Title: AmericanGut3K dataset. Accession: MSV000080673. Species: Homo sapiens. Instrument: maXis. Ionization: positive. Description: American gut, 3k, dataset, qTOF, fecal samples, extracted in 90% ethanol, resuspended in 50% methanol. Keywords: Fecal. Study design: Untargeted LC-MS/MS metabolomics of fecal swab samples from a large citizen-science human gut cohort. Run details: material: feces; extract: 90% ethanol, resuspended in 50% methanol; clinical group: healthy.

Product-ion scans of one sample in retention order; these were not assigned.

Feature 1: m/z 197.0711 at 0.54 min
82.9823 → 30 / 86.0594 → 25 / 89.0614 → 34 / 96.0429 → 100 / 101.0675 → 40 /
119.0611 → 33 / 162.0877 → 34 / 172.9933 → 36 / 173.0476 → 43 / 174.0264 → 36 /
174.0994 → 48 / 180.0817 → 32 / 180.1133 → 26 / 197.0703 → 99

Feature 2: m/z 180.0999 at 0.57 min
96.0450 → 10 / 108.0660 → 9 / 125.9658 → 9 / 127.0824 → 9 / 133.0511 → 6 /
134.0301 → 10 / 136.0758 → 14 / 145.0281 → 12 / 152.0680 → 9 / 163.0976 → 6 /
168.0692 → 9 / 168.9705 → 5 / 180.0997 → 100

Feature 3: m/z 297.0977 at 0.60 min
122.0719 → 32 / 130.0331 → 9 / 148.0889 → 9 / 152.0558 → 10 / 160.0375 → 8 /
186.0963 → 12 / 188.1189 → 8 / 194.0797 → 8 / 205.1446 → 8 / 249.9835 → 8 /
250.0270 → 10 / 255.1259 → 10 / 295.1314 → 13 / 297.1006 → 100

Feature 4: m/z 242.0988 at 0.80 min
112.0405 → 8 / 125.0589 → 9 / 138.9903 → 10 / 140.0723 → 10 / 171.1091 → 9 /
181.0542 → 9 / 181.0925 → 10 / 215.0280 → 10 / 215.1395 → 20 / 224.0882 → 10 /
225.1354 → 9 / 226.0710 → 9 / 239.1020 → 9 / 242.0970 → 100

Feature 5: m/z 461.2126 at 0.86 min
201.1309 → 9 / 219.0753 → 9 / 231.0971 → 7 / 242.0986 → 100 / 243.1022 → 23 /
253.0626 → 26 / 254.0678 → 10 / 269.1662 → 9 / 312.0057 → 14 / 357.1536 → 8 /
377.2503 → 9 / 387.1364 → 10 / 442.1804 → 11 / 458.3069 → 10

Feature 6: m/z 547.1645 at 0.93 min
87.0534 → 9 / 194.9245 → 7 / 211.9704 → 6 / 217.1103 → 5 / 285.0748 → 100 /
286.0787 → 26 / 291.1333 → 6 / 322.0196 → 6 / 333.0609 → 8 / 399.1239 → 7 /
483.5025 → 7 / 489.3578 → 7 / 501.9759 → 5 / 530.1483 → 8

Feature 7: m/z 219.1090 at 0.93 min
84.0702 → 10 / 90.0553 → 57 / 98.0194 → 27 / 121.0678 → 10 / 124.0773 → 24 /
142.0852 → 24 / 156.0985 → 12 / 164.0251 → 10 / 175.1096 → 10 / 176.9267 → 10 /
184.0943 → 16 / 200.0639 → 11 / 202.1081 → 19 / 217.1064 → 100

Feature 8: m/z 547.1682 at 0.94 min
117.0731 → 11 / 208.8603 → 7 / 217.1059 → 7 / 222.9393 → 7 / 285.0782 → 100 /
286.0776 → 23 / 286.1164 → 11 / 291.0419 → 9 / 308.9753 → 9 / 370.6512 → 8 /
383.1071 → 10 / 406.9829 → 11 / 432.4609 → 12 / 433.0252 → 12

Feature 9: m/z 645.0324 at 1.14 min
236.9322 → 64 / 297.1066 → 50 / 328.9928 → 57 / 337.1804 → 100 / 373.0954 → 55 /
408.0207 → 39 / 426.8017 → 41 / 430.0600 → 43 / 466.9227 → 80 / 498.1310 → 64 /
501.5154 → 82 / 517.9687 → 55 / 555.0973 → 80 / 641.1633 → 52

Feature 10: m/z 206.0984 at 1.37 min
118.0639 → 13 / 129.9566 → 5 / 130.0657 → 5 / 132.0773 → 7 / 142.0594 → 5 /
143.0733 → 10 / 144.0835 → 26 / 146.0591 → 50 / 152.9655 → 4 / 159.0922 → 6 /
188.0287 → 8 / 188.0693 → 100 / 189.0745 → 14 / 206.0961 → 5

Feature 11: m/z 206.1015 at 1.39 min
115.0545 → 5 / 118.0630 → 8 / 130.0661 → 6 / 132.0812 → 13 / 142.0663 → 8 /
143.0712 → 7 / 144.0792 → 15 / 146.0591 → 55 / 149.1331 → 4 / 155.0612 → 5 /
159.0904 → 13 / 170.0567 → 4 / 188.0710 → 100 / 189.0682 → 7

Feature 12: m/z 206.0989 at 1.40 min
118.0674 → 10 / 129.0571 → 3 / 130.0619 → 4 / 132.0814 → 7 / 142.0629 → 4 /
143.0717 → 4 / 144.0805 → 16 / 146.0599 → 36 / 147.0638 → 3 / 164.0489 → 3 /
170.0609 → 5 / 188.0701 → 100 / 189.0726 → 16 / 206.0995 → 3

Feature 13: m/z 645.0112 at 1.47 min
233.0323 → 77 / 276.1349 → 49 / 285.1244 → 53 / 361.0957 → 53 / 411.0438 → 74 /
426.9382 → 81 / 438.0228 → 66 / 461.1044 → 60 / 472.0642 → 53 / 563.3846 → 51 /
564.8948 → 79 / 594.4576 → 98 / 629.6448 → 53 / 645.0039 → 100

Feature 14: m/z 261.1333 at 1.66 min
86.0643 → 3 / 86.0952 → 5 / 109.0560 → 4 / 112.0769 → 2 / 121.0687 → 4 /
132.1023 → 21 / 181.0538 → 3 / 190.0989 → 3 / 198.1090 → 8 / 216.9947 → 4 /
218.0765 → 2 / 243.1881 → 3 / 251.0055 → 3 / 261.1302 → 100

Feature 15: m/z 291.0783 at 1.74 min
115.0106 → 10 / 145.0153 → 21 / 154.9471 → 15 / 166.9036 → 10 / 177.0419 → 9 /
200.0809 → 13 / 203.0556 → 21 / 220.1148 → 17 / 221.0724 → 21 / 233.0652 → 18 /
266.1027 → 15 / 270.0087 → 14 / 289.0908 → 41 / 291.0768 → 100

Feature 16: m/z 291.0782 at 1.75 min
91.0552 → 10 / 115.0099 → 11 / 175.1003 → 11 / 176.0965 → 10 / 178.0841 → 8 /
195.0547 → 39 / 202.9426 → 10 / 221.0709 → 18 / 222.0658 → 9 / 232.9371 → 8 /
265.0798 → 8 / 272.1061 → 17 / 289.0850 → 64 / 291.0796 → 100

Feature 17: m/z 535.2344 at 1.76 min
193.0442 → 3 / 253.0999 → 2 / 261.1309 → 29 / 262.1254 → 4 / 271.1814 → 3 /
294.1590 → 3 / 297.0473 → 3 / 297.0904 → 100 / 298.0954 → 22 / 350.8421 → 2 /
412.1794 → 2 / 416.9120 → 2 / 479.0790 → 4 / 508.2417 → 2

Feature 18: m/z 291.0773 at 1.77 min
151.0239 → 16 / 163.0276 → 14 / 188.9254 → 6 / 195.0526 → 13 / 221.0679 → 19 /
228.2017 → 6 / 231.0810 → 13 / 239.0620 → 9 / 271.1017 → 7 / 272.0909 → 9 /
273.1258 → 8 / 280.0615 → 6 / 289.0858 → 61 / 291.0774 → 100

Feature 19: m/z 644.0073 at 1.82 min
82.9479 → 12 / 158.9005 → 8 / 269.9356 → 8 / 273.8710 → 8 / 292.9429 → 8 /
417.2064 → 8 / 429.1126 → 11 / 482.0714 → 9 / 484.8924 → 9 / 498.9978 → 8 /
614.0466 → 13 / 640.9904 → 22 / 641.1657 → 8 / 644.0134 → 100

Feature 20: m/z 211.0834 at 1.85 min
83.0615 → 4 / 126.0583 → 4 / 133.0661 → 6 / 140.0435 → 6 / 143.9910 → 4 /
154.0596 → 23 / 158.0404 → 9 / 180.1023 → 6 / 190.9658 → 4 / 193.0740 → 4 /
195.1237 → 12 / 196.0308 → 6 / 196.0722 → 6 / 211.0820 → 100

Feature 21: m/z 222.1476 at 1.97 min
117.0541 → 99 / 122.0973 → 43 / 124.1215 → 13 / 131.0018 → 13 / 132.0790 → 11 /
133.0846 → 11 / 135.0458 → 15 / 135.0655 → 8 / 143.1143 → 7 / 178.1226 → 10 /
203.0158 → 10 / 204.0611 → 10 / 206.0861 → 10 / 222.1493 → 100

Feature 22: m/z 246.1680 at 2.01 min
86.0977 → 65 / 102.0549 → 61 / 129.0683 → 65 / 156.1094 → 56 / 171.1012 → 61 /
172.0816 → 59 / 178.0605 → 57 / 188.0763 → 59 / 199.0912 → 54 / 227.1272 → 56 /
230.0770 → 54 / 235.0690 → 56 / 236.9545 → 57 / 246.1686 → 100

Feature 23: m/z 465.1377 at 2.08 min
113.1281 → 5 / 154.0850 → 6 / 209.0789 → 5 / 222.0392 → 5 / 222.0641 → 6 /
229.1098 → 6 / 231.0852 → 5 / 283.1756 → 10 / 387.1960 → 5 / 425.1931 → 6 /
427.4703 → 6 / 429.8874 → 5 / 445.1824 → 5 / 465.1382 → 100

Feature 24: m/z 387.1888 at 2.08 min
95.0856 → 11 / 131.0873 → 11 / 143.0624 → 10 / 192.0762 → 10 / 194.0927 → 11 /
217.0483 → 10 / 239.1142 → 9 / 243.0233 → 9 / 297.1541 → 20 / 298.1587 → 9 /
325.1801 → 12 / 355.6588 → 12 / 375.9742 → 13 / 387.1910 → 100

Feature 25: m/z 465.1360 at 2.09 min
132.0822 → 4 / 193.0490 → 5 / 216.0523 → 4 / 221.0137 → 4 / 237.0727 → 4 /
243.1158 → 5 / 250.1062 → 4 / 296.9879 → 5 / 305.1516 → 4 / 309.1382 → 4 /
385.1499 → 4 / 394.8698 → 4 / 450.0237 → 6 / 465.1361 → 100

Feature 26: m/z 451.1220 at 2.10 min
116.0704 → 7 / 179.0525 → 7 / 227.0448 → 7 / 270.1201 → 9 / 279.1069 → 6 /
283.1214 → 8 / 295.9812 → 8 / 354.1003 → 7 / 375.1096 → 9 / 404.1649 → 7 /
435.2670 → 7 / 444.2176 → 8 / 445.2359 → 7 / 451.1214 → 100

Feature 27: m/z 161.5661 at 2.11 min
91.0233 → 12 / 97.9948 → 7 / 100.9912 → 6 / 113.0368 → 13 / 116.9493 → 11 /
125.0366 → 10 / 126.0453 → 48 / 136.0557 → 10 / 137.0098 → 9 / 139.0519 → 100 /
143.0025 → 7 / 143.0690 → 12 / 145.0174 → 9 / 148.0569 → 34

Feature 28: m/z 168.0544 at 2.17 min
95.0864 → 2 / 97.9923 → 3 / 123.0045 → 2 / 126.0439 → 14 / 133.0328 → 3 /
135.0479 → 3 / 138.9936 → 2 / 139.0519 → 13 / 146.0426 → 3 / 148.0577 → 7 /
151.0956 → 3 / 155.0484 → 3 / 162.0095 → 2 / 168.0541 → 100

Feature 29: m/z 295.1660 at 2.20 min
89.0610 → 7 / 103.0401 → 10 / 126.0897 → 6 / 133.0868 → 6 / 177.1075 → 7 /
182.0770 → 6 / 195.1130 → 17 / 197.0786 → 4 / 227.1413 → 5 / 269.1804 → 7 /
274.0703 → 5 / 276.1512 → 6 / 279.1501 → 7 / 295.1628 → 100

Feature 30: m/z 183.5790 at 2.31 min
100.9820 → 6 / 104.0278 → 5 / 113.0358 → 7 / 118.9995 → 7 / 126.0441 → 9 /
135.0501 → 5 / 139.0520 → 36 / 145.0180 → 15 / 148.0567 → 22 / 159.9661 → 5 /
161.0631 → 100 / 163.0287 → 34 / 170.0340 → 7 / 181.0387 → 13

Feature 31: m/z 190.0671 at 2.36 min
100.9871 → 3 / 103.1076 → 3 / 117.0404 → 3 / 126.0440 → 11 / 136.1403 → 3 /
145.0194 → 3 / 148.0568 → 9 / 155.0488 → 5 / 161.0655 → 35 / 165.9905 → 2 /
181.0386 → 3 / 187.9888 → 2 / 188.0628 → 2 / 190.0668 → 100

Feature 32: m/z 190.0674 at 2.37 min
113.0390 → 3 / 126.0426 → 2 / 127.0234 → 2 / 129.0922 → 2 / 131.0501 → 2 /
138.9862 → 3 / 139.0591 → 3 / 144.0516 → 3 / 151.0233 → 2 / 161.0646 → 32 /
168.0629 → 3 / 169.0458 → 4 / 171.0317 → 3 / 190.0663 → 100

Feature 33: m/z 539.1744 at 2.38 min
90.0598 → 9 / 127.0384 → 8 / 140.0719 → 9 / 143.0929 → 9 / 169.0288 → 8 /
246.1035 → 8 / 319.1482 → 7 / 419.2355 → 12 / 439.2377 → 8 / 498.9877 → 7 /
504.4632 → 8 / 506.1703 → 10 / 537.2283 → 11 / 539.1755 → 100

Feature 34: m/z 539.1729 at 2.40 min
93.0673 → 4 / 123.0779 → 4 / 127.0342 → 4 / 169.1020 → 4 / 419.2226 → 13 /
433.2471 → 3 / 437.2427 → 4 / 438.2373 → 5 / 486.2548 → 4 / 505.3277 → 4 /
521.2273 → 5 / 526.2548 → 4 / 537.1782 → 10 / 539.1761 → 100

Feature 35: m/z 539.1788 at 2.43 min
142.9382 → 9 / 161.1322 → 6 / 165.8452 → 7 / 167.1144 → 9 / 187.1138 → 7 /
234.0111 → 6 / 287.0312 → 7 / 295.0418 → 9 / 317.0979 → 6 / 319.1341 → 6 /
371.1733 → 10 / 419.2242 → 7 / 523.2529 → 18 / 539.1749 → 100

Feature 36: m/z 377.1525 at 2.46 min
99.0429 → 6 / 127.0793 → 3 / 159.0917 → 3 / 170.0727 → 3 / 172.0859 → 24 /
186.1048 → 3 / 198.0683 → 8 / 200.0824 → 11 / 216.0750 → 10 / 217.0805 → 5 /
243.0877 → 100 / 244.0895 → 10 / 359.1329 → 8 / 375.1562 → 3

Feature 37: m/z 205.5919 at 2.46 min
74.9272 → 6 / 89.0586 → 16 / 115.0034 → 6 / 125.9255 → 8 / 126.0415 → 14 /
139.0519 → 24 / 148.0548 → 19 / 160.0577 → 6 / 161.0636 → 77 / 162.0694 → 6 /
163.0261 → 22 / 181.0367 → 12 / 183.0783 → 100 / 189.0411 → 12

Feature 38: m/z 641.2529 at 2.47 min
89.0596 → 22 / 90.0634 → 2 / 133.0850 → 18 / 156.0114 → 12 / 177.1104 → 10 /
178.1136 → 2 / 221.1389 → 3 / 239.1506 → 2 / 271.0308 → 14 / 273.0302 → 2 /
327.1997 → 3 / 371.2266 → 100 / 372.2322 → 19 / 373.2339 → 2

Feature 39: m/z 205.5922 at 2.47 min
108.0435 → 6 / 112.9455 → 5 / 126.0453 → 9 / 135.0478 → 8 / 139.0506 → 11 /
139.1686 → 5 / 145.0155 → 12 / 148.0561 → 7 / 161.0645 → 68 / 163.0294 → 12 /
181.0386 → 11 / 183.0777 → 100 / 184.0840 → 4 / 189.0419 → 8

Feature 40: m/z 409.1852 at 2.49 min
349.1828 → 12 / 350.1868 → 2 / 407.1886 → 100 / 409.1889 → 6

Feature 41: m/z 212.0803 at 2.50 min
126.0442 → 3 / 139.0511 → 8 / 145.0202 → 3 / 146.0430 → 4 / 148.0609 → 4 /
152.0625 → 4 / 161.0633 → 20 / 163.0288 → 3 / 168.0565 → 2 / 174.0714 → 8 /
183.0783 → 20 / 190.0671 → 3 / 207.0565 → 5 / 212.0809 → 100

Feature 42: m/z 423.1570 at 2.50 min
145.0138 → 2 / 177.0450 → 2 / 207.0555 → 3 / 221.0668 → 2 / 233.0679 → 3 /
251.0759 → 3 / 277.0969 → 3 / 321.1170 → 3 / 363.1610 → 13 / 364.1622 → 4 /
365.1515 → 4 / 421.0886 → 2 / 421.1666 → 100 / 423.1581 → 73

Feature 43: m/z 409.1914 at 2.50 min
349.1830 → 12 / 350.1859 → 2 / 407.1887 → 100 / 409.1921 → 5

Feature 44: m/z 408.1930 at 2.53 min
349.1829 → 57 / 350.1852 → 10 / 408.1917 → 100

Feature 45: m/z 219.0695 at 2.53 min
125.0549 → 6 / 133.0426 → 7 / 139.0520 → 13 / 142.9976 → 5 / 161.0657 → 8 /
161.0773 → 9 / 168.0567 → 16 / 177.0546 → 8 / 181.0618 → 9 / 190.0673 → 15 /
200.9865 → 9 / 215.0205 → 8 / 217.1122 → 6 / 219.0710 → 100

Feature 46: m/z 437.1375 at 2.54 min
119.0863 → 12 / 214.0964 → 11 / 221.0752 → 12 / 233.0636 → 11 / 247.1181 → 10 /
264.1360 → 10 / 302.0328 → 12 / 349.1819 → 11 / 379.1276 → 11 / 407.1431 → 10 /
420.1889 → 12 / 434.7289 → 11 / 435.2183 → 77 / 437.1418 → 100

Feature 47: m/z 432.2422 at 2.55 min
89.0596 → 40 / 113.0605 → 6 / 131.0698 → 4 / 133.0868 → 52 / 177.1117 → 22 /
178.1165 → 4 / 221.1394 → 8 / 245.1310 → 3 / 371.2254 → 5 / 415.2527 → 100 /
416.2588 → 20 / 429.9648 → 3 / 430.1697 → 4 / 430.2720 → 4

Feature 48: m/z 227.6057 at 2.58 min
139.0520 → 11 / 145.0177 → 8 / 148.0544 → 5 / 161.0637 → 43 / 163.0265 → 23 /
174.0702 → 8 / 181.0381 → 7 / 183.0777 → 44 / 189.0421 → 8 / 196.0858 → 5 /
205.0906 → 100 / 207.0529 → 32 / 208.0605 → 3 / 225.0661 → 4

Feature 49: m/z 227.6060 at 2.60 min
121.1008 → 33 / 139.0507 → 17 / 145.0180 → 17 / 148.0596 → 8 / 161.0640 → 43 /
163.0278 → 22 / 163.1101 → 9 / 181.0405 → 7 / 183.0775 → 49 / 191.1081 → 12 /
205.0911 → 100 / 207.0520 → 39 / 209.1163 → 9 / 225.0626 → 6

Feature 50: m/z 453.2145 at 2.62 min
393.2094 → 13 / 394.2125 → 3 / 451.2147 → 100 / 453.2184 → 5

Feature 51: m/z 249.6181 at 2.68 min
139.0530 → 9 / 145.0177 → 14 / 161.0635 → 28 / 163.0266 → 22 / 174.0730 → 9 /
181.0387 → 11 / 183.0774 → 21 / 189.0452 → 18 / 196.0874 → 12 / 205.0910 → 35 /
207.0530 → 44 / 225.0627 → 7 / 227.1050 → 100 / 233.0685 → 26

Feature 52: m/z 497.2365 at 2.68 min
137.0549 → 1 / 161.1432 → 1 / 225.0669 → 1 / 226.1810 → 1 / 249.1179 → 1 /
275.0801 → 1 / 278.0994 → 1 / 288.7262 → 1 / 304.0662 → 1 / 437.2268 → 1 /
479.2553 → 1 / 495.2424 → 7 / 495.3050 → 2 / 497.2360 → 100

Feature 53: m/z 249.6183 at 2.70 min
89.0593 → 5 / 145.0170 → 11 / 161.0652 → 33 / 163.0279 → 22 / 174.0727 → 7 /
181.0390 → 15 / 183.0768 → 26 / 189.0429 → 12 / 196.0814 → 9 / 205.0909 → 30 /
207.0530 → 39 / 225.0673 → 12 / 227.1028 → 100 / 233.0705 → 30

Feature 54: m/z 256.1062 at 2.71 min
139.0524 → 6 / 146.0410 → 7 / 161.0647 → 12 / 163.0280 → 7 / 168.0585 → 11 /
174.0722 → 10 / 183.0755 → 14 / 196.0822 → 11 / 205.0922 → 16 / 207.0522 → 8 /
227.1053 → 9 / 233.0664 → 6 / 235.0878 → 6 / 256.1069 → 100

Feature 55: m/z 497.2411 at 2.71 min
437.2353 → 13 / 438.2388 → 3 / 495.2413 → 100 / 497.2415 → 8

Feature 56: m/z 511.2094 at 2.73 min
393.2072 → 6 / 394.2130 → 1 / 451.2164 → 18 / 452.2170 → 4 / 509.1255 → 1 /
509.2207 → 100 / 511.2150 → 16

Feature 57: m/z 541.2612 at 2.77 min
182.0790 → 1 / 226.0392 → 1 / 235.1125 → 1 / 292.1085 → 1 / 296.1045 → 1 /
298.1001 → 1 / 312.0772 → 1 / 349.1031 → 1 / 355.0467 → 1 / 362.0923 → 1 /
478.7588 → 1 / 523.1258 → 1 / 539.2679 → 2 / 541.2618 → 100

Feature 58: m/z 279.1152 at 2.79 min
138.0317 → 16 / 147.0388 → 26 / 151.0279 → 17 / 152.9925 → 11 / 160.0446 → 15 /
160.9877 → 26 / 161.0639 → 10 / 182.0569 → 33 / 204.0694 → 23 / 205.0153 → 24 /
223.0261 → 14 / 227.1145 → 13 / 249.0429 → 35 / 279.1157 → 100

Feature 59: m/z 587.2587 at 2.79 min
189.0462 → 13 / 207.0509 → 9 / 233.0626 → 8 / 251.0809 → 11 / 277.0949 → 18 /
321.1231 → 7 / 347.1354 → 5 / 497.2266 → 20 / 526.2997 → 5 / 541.1875 → 6 /
541.2544 → 100 / 542.2579 → 40 / 543.2500 → 5 / 585.3076 → 12

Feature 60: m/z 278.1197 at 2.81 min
146.0402 → 7 / 161.0651 → 14 / 163.0288 → 7 / 168.0528 → 11 / 174.0707 → 13 /
181.0643 → 12 / 196.0846 → 16 / 203.0772 → 12 / 205.0915 → 17 / 207.0538 → 18 /
227.1028 → 16 / 233.0701 → 12 / 251.0807 → 15 / 278.1207 → 100
